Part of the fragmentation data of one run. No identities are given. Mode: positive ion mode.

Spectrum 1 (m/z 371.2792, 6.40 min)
strong (>30%): 254.2478 268.2635
medium (5-30%): 269.2674 255.2516
weak (<5%): 256.2558 240.9795

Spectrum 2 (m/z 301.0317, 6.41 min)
strong (>30%): 261.9585 218.9475 284.2946 259.0879 282.2746 221.8874 263.1613 170.8665 172.8721 261.1694 282.2848 262.8620 217.8769 260.8992

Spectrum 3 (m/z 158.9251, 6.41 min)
strong (>30%): 157.0865 157.0957 154.9982

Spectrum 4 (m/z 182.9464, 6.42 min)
strong (>30%): 151.0779 174.1425 164.0640

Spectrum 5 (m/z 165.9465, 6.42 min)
strong (>30%): 155.9770

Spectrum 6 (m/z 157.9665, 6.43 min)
strong (>30%): 152.9567

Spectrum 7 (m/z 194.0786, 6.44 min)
strong (>30%): 155.9720 151.9792 154.9651 153.9563
medium (5-30%): 154.9917 153.9751 156.9600 152.0316 152.9553 154.9816 153.0085 153.0304 152.9868
weak (<5%): 152.9768

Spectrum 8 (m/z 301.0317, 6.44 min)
strong (>30%): 282.2884 282.2732 218.8702 217.8692 261.2039
medium (5-30%): 284.3015 258.8962 212.0380 219.9006 263.1667 217.8542 259.1336 284.2824 218.8606

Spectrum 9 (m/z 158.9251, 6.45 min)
strong (>30%): 156.0871

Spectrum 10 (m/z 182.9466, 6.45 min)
strong (>30%): 152.0748 165.0483 153.1024

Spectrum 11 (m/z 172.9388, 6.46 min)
strong (>30%): 158.0035
medium (5-30%): 162.1222 170.8775 158.0939 151.1097 155.0551 159.1028 157.1027

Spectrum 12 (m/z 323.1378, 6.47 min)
strong (>30%): 285.1053 243.8858 285.0944 241.8858
medium (5-30%): 285.1661 244.8851 281.1125 323.1356 285.1783 243.8704 240.8870 242.0342 240.9086 281.8259

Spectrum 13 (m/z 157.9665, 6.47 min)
strong (>30%): 158.0965 158.1540 158.0021
medium (5-30%): 157.1043 157.0878
weak (<5%): 157.0605 157.0819 158.0673 157.0060 157.0521

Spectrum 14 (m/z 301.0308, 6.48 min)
strong (>30%): 282.2772 283.2770 282.2892 284.3030
medium (5-30%): 262.8529 258.9581 283.2083 261.1497 284.2866 256.2621 259.0840 262.8722 284.3133 218.8703

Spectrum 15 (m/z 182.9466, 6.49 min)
strong (>30%): 151.0755 179.0010 167.0114 169.0965 153.9574 150.9901

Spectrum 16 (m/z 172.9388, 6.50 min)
strong (>30%): 158.0034
medium (5-30%): 157.9922 157.1011 158.0995 159.1080 151.0677 155.0591

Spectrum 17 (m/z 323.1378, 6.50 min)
strong (>30%): 285.1026 243.8811
medium (5-30%): 213.8922 284.1139 285.1635 284.0989 243.8948 284.2964 306.1027 241.8856 265.0233 251.2075 285.1386 241.8957

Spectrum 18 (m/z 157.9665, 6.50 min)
strong (>30%): 158.0957 158.1542 158.0036
weak (<5%): 157.0851 157.0735 158.0714 157.0583 157.1051 158.0390

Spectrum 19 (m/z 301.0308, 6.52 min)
strong (>30%): 282.2828 283.2854
medium (5-30%): 263.1635 262.8614 184.1354 262.0480 264.1706 284.2865 258.8924 283.2739 261.2077 263.0824 259.1332 157.1070

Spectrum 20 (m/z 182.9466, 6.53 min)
strong (>30%): 167.0631 172.1079

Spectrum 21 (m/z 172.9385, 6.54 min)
strong (>30%): 158.0038
medium (5-30%): 158.0967 157.0679 154.0405

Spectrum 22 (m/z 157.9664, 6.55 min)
strong (>30%): 158.0954 158.0027
medium (5-30%): 158.1529 157.0900
weak (<5%): 158.0751 157.0736 157.0511

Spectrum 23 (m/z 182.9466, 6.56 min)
strong (>30%): 151.0696 167.1445 167.0248 166.9840 163.9886 164.0889 166.1027 155.0820 165.1589 162.0966 164.0780

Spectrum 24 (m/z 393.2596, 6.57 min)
strong (>30%): 311.1295 360.7785 375.2275 291.2526 355.1475 336.3074 311.1134 249.0198 312.8051 339.9780 351.2093
medium (5-30%): 355.1323 342.9840 253.1468

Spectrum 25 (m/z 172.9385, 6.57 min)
strong (>30%): 157.9994 170.8471 159.1123 158.0099
medium (5-30%): 159.0122 159.0840 158.1051 158.0930

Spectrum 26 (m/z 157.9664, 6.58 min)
strong (>30%): 154.1310

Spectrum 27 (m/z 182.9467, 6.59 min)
strong (>30%): 155.0843 150.0647 151.0756 165.9776

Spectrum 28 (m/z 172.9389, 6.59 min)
strong (>30%): 158.0032
medium (5-30%): 157.9955 158.0545 158.0961 152.0415 154.1183 156.0525

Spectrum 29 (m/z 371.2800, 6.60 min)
strong (>30%): 255.2318 268.2634
medium (5-30%): 256.2349 269.2675

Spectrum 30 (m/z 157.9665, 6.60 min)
strong (>30%): 158.0954 158.1541
medium (5-30%): 158.0025
weak (<5%): 157.0822 157.1010 157.0033 157.1074 158.0519 158.1248

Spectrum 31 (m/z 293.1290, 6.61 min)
strong (>30%): 277.2349 213.8709 218.9462 209.9262 235.2072 210.9128 214.9215 209.9370 254.0876 253.2244 234.9190 207.2154 251.8590 187.0833

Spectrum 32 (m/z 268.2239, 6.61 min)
strong (>30%): 189.9720 188.9771 229.1054 231.0206 229.1158 171.0802 251.1265 229.0343 165.0955 227.1610 228.2426 199.0075 228.2685 183.9899

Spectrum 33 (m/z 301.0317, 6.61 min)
strong (>30%): 282.2843 284.2927 284.3064 285.3009 262.2369
medium (5-30%): 262.2181 218.9538 226.9561 172.9450 286.1604 261.0709 191.1474 222.8767 252.0542

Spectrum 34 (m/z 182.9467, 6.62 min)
strong (>30%): 155.0846 151.0720

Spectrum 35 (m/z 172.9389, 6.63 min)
strong (>30%): 158.0005
medium (5-30%): 157.0856 158.0943 159.0983 157.1019

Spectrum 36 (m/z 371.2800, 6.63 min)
strong (>30%): 268.2641 255.2330
medium (5-30%): 269.2712
weak (<5%): 256.2345 371.2845 270.2669 329.2139 254.2420 248.8362 289.9020 238.9752 338.2060

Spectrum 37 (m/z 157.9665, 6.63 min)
strong (>30%): 158.0953 158.1532
medium (5-30%): 158.0019 158.0098
weak (<5%): 157.0878 157.0787 157.0990 158.0540 156.9814 157.0660 157.1044 157.1284

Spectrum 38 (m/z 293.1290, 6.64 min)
strong (>30%): 221.1181 239.1284
medium (5-30%): 165.0553 222.1166 203.1089 277.2149
weak (<5%): 175.1089 240.1277 249.1931 193.1176 160.1329 277.1840 161.0974 214.9120

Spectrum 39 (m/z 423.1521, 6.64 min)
strong (>30%): 385.1281 180.0747 342.1906 275.2097 381.1433 383.1756 168.0649 343.1344 415.2811 381.1809 253.0871 269.1055 382.1542 386.1968

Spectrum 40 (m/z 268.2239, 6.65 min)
strong (>30%): 185.0288 229.0716 153.1190 230.2492 229.9777 188.9764 154.9668 185.8889 215.1830 226.9064 229.1083 228.2686 226.8945 224.1448

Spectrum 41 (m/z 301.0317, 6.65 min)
strong (>30%): 284.2961
medium (5-30%): 282.2770 261.2223 173.8742 262.2404 285.1686 262.1427 217.8490 282.2868 199.9703 249.7305 221.8935 261.1482 225.1254

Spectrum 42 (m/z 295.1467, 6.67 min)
strong (>30%): 221.1162 279.2307 258.2810 295.1432
medium (5-30%): 239.1310 256.2637 215.0240 277.1794 203.1089 255.1559 279.2383 258.2693 250.0140 213.8868

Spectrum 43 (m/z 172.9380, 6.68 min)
strong (>30%): 158.0028
medium (5-30%): 159.1038 149.9848 153.0639 158.9600 159.0752 160.0881 155.0652

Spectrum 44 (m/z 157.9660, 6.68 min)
strong (>30%): 156.0752

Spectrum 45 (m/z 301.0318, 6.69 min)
strong (>30%): 284.2958
medium (5-30%): 285.3016 266.2800 254.2866
weak (<5%): 217.8939 286.3030 282.2700 259.2790 282.2855 191.1230 261.1375 177.1659 266.2945 261.1175

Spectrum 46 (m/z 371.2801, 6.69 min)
strong (>30%): 268.2645
medium (5-30%): 255.2320 269.2669
weak (<5%): 247.0244 331.1966 371.2755 334.2429 332.2294 329.8164 290.8554 335.2294 248.8336 183.0323 290.8689

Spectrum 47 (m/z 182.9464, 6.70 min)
strong (>30%): 151.0734 167.0051 166.0095

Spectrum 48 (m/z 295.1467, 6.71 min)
strong (>30%): 258.2762 256.2610 280.2388 279.2339 213.0015 232.1743 213.8932 214.9114 214.9026 217.2020 218.1171 215.9120 277.2098 210.0880

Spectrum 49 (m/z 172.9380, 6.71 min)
strong (>30%): 158.0023
medium (5-30%): 152.1398 158.0937 158.9634 159.0795 158.9970 164.2111

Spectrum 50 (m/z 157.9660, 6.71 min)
strong (>30%): 152.0818 150.9186

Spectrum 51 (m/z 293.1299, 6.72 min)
strong (>30%): 251.1615 277.2134 277.2231 251.1759 179.1407 252.1693
medium (5-30%): 254.9039 241.1969 255.0916 259.2147 214.9147 293.1257 213.0391 210.9435

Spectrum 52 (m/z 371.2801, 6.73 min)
strong (>30%): 268.2641
medium (5-30%): 255.2293 269.2708 255.2486
weak (<5%): 282.2855 247.8053 273.8503 334.1601 282.2714 337.2340 333.1635 369.0554 334.2461 331.1598

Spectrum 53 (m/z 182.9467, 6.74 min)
strong (>30%): 169.8031 166.0671 164.0975

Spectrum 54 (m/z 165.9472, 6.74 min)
strong (>30%): 155.9716

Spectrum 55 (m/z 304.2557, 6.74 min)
strong (>30%): 184.8857 212.2411 225.9155
medium (5-30%): 212.2307 171.1183 263.0700 267.1564 225.9040 239.0071 259.0652 263.1625 187.0143 262.8470 156.8860

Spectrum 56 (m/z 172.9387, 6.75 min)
strong (>30%): 158.0029 157.9956 160.1131
medium (5-30%): 158.0997 171.0380 159.0761 158.1118

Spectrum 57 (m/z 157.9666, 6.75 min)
strong (>30%): 156.0729

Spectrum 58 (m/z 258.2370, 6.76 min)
strong (>30%): 217.0062 240.2675 177.9649 157.0437 217.9595 208.9215 219.0218 234.8608 155.0012 221.1153 240.2402 219.1655 219.9089 173.0842

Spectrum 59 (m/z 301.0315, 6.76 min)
strong (>30%): 284.2964 217.8803 212.2448 263.1660 262.8564 264.2868 283.2819 241.0669 261.1490 261.1125 243.1083 282.2802 260.8652 283.9353

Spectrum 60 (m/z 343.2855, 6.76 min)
strong (>30%): 240.2349 302.0807 301.0806 282.2809 326.3067
medium (5-30%): 282.2916 262.8555 241.2417 283.2824 303.1968 301.1430 241.2231 255.2370 301.1536

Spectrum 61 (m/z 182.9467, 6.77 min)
strong (>30%): 168.0179 165.0571 157.1428

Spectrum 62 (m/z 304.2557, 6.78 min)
strong (>30%): 184.8861 225.9208 212.2384 285.1791 178.0371 225.9107 229.1905
medium (5-30%): 263.2229 153.0472 225.0766 266.0164 265.1564 237.0115 217.8519

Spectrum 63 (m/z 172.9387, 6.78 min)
strong (>30%): 158.0065 157.9973 159.0052 158.9609 152.0056 163.0061 159.1070
medium (5-30%): 161.0929 150.1799 158.1007

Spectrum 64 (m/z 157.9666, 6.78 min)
strong (>30%): 158.0961 158.1510
medium (5-30%): 158.0023 158.1594 157.0977
weak (<5%): 158.0644 157.0826 158.1930 157.0039 158.1213 157.8616 157.8976

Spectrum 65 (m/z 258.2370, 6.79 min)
strong (>30%): 217.0011 240.2621 208.9954
medium (5-30%): 208.9445 154.9976 217.9569 176.9664 217.0455 240.2699 208.0967 243.2191 201.9336 218.9248 173.0693

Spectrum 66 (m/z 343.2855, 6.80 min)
strong (>30%): 240.2332 301.0785
medium (5-30%): 302.0851 241.2388 282.2729 282.2844 262.8613 301.1406 196.1313 302.0698 241.2265 255.2387 303.1968 307.1134

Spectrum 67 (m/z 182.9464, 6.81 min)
strong (>30%): 165.1020 154.0446

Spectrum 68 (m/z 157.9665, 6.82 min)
strong (>30%): 158.0962 158.1540
medium (5-30%): 158.0048
weak (<5%): 157.0835 157.1062 158.1224 157.0121 157.1271 157.0551

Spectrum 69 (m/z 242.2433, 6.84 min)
strong (>30%): 227.2036 182.0999 156.0126 160.9542 226.1869 163.1508 204.0765 214.1309 227.1877 201.9736 222.1020 155.0028 200.0114 203.9962

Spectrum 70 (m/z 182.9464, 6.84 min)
strong (>30%): 167.1445 162.0947

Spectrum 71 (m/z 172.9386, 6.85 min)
strong (>30%): 158.0044
medium (5-30%): 171.0881 156.1015 159.1156 155.1161 154.1344

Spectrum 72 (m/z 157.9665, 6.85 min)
strong (>30%): 153.0924

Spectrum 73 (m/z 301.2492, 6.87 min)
strong (>30%): 212.2432 245.1880 260.8597 257.9375 220.1286 241.2185 263.1286 213.0468 218.9109

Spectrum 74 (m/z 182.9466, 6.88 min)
strong (>30%): 165.0883 155.0869 150.9915 171.1207 169.0033 165.0526

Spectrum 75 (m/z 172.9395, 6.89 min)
strong (>30%): 158.0035
medium (5-30%): 158.1031 159.0135 154.0629 159.8994 156.1055 155.0847

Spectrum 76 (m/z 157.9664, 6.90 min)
strong (>30%): 155.0992 156.0352 155.8677 156.0703

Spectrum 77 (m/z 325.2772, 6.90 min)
strong (>30%): 285.1019 243.8822
medium (5-30%): 245.8825 310.3128 286.1089 284.3011 244.8842 296.3011 284.0943 307.1876 242.8884 311.2840 241.8853 307.2022

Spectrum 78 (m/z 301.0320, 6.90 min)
strong (>30%): 254.0317 282.2791 259.2868 283.8332 173.1296 200.8715 262.8582 212.9663 231.1208 229.0962 298.8363 192.0876 273.1291 260.9589

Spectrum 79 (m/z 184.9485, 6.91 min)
strong (>30%): 154.0749 162.1022 159.1131 168.0779 152.0799

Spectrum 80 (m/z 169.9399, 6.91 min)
strong (>30%): 155.9775

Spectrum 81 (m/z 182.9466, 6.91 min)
strong (>30%): 164.0029 150.9900 151.0808 166.1248 168.9905 178.1160

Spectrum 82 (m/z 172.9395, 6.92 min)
strong (>30%): 158.0018 154.0937
medium (5-30%): 159.0740 152.0187 153.0739 157.1064 150.1557 155.0677 171.1492 154.9956 158.0921 159.0056

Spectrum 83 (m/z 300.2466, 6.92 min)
strong (>30%): 258.2778 221.8876 263.1322 261.1965 258.2424 267.2025 174.8822 196.8950 261.2077 169.1118 211.1592 216.9166 217.8618 261.1423

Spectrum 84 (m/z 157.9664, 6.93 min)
strong (>30%): 155.0664

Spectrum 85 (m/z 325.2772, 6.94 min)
strong (>30%): 243.8855 285.1022 245.8797
medium (5-30%): 267.9034 244.8799 285.1695 284.1067 307.2319 296.2982 283.1849 310.3168 307.1860 246.8685 307.1748

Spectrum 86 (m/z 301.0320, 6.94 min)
strong (>30%): 283.2899 259.1093 259.1706 259.2866 212.2422 221.0259 255.1988 259.1602 282.2810
medium (5-30%): 172.8617 263.2470 217.8724 241.2206 217.8881

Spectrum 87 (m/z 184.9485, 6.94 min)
strong (>30%): 157.1025 155.0797 153.9600 157.0049 171.1407 168.0475

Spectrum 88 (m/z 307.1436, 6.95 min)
strong (>30%): 184.8849 266.1743

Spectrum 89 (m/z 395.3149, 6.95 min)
strong (>30%): 377.3531
medium (5-30%): 197.2021 378.3545
weak (<5%): 296.2965 379.3629 198.2023

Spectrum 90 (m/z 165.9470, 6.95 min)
strong (>30%): 155.9684

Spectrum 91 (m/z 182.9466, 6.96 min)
strong (>30%): 151.0703 178.9931 153.9626

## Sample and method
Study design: Eelgrass (Zostera marina) leaf surface and whole tissue metabolites were compared across extraction methods by LC-MS/MS to understand chemical defence against epiphytic yeasts. Surface extracts were obtained by C18 adsorption or isopropanol dipping, and whole leaf extracts by methanol extraction before and after surface removal.
Method: UPLC-QTOF DDA MS/MS, 1 uL injection
Run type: blank
Data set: Zostera 171106 CDWpeak 150-1200mz
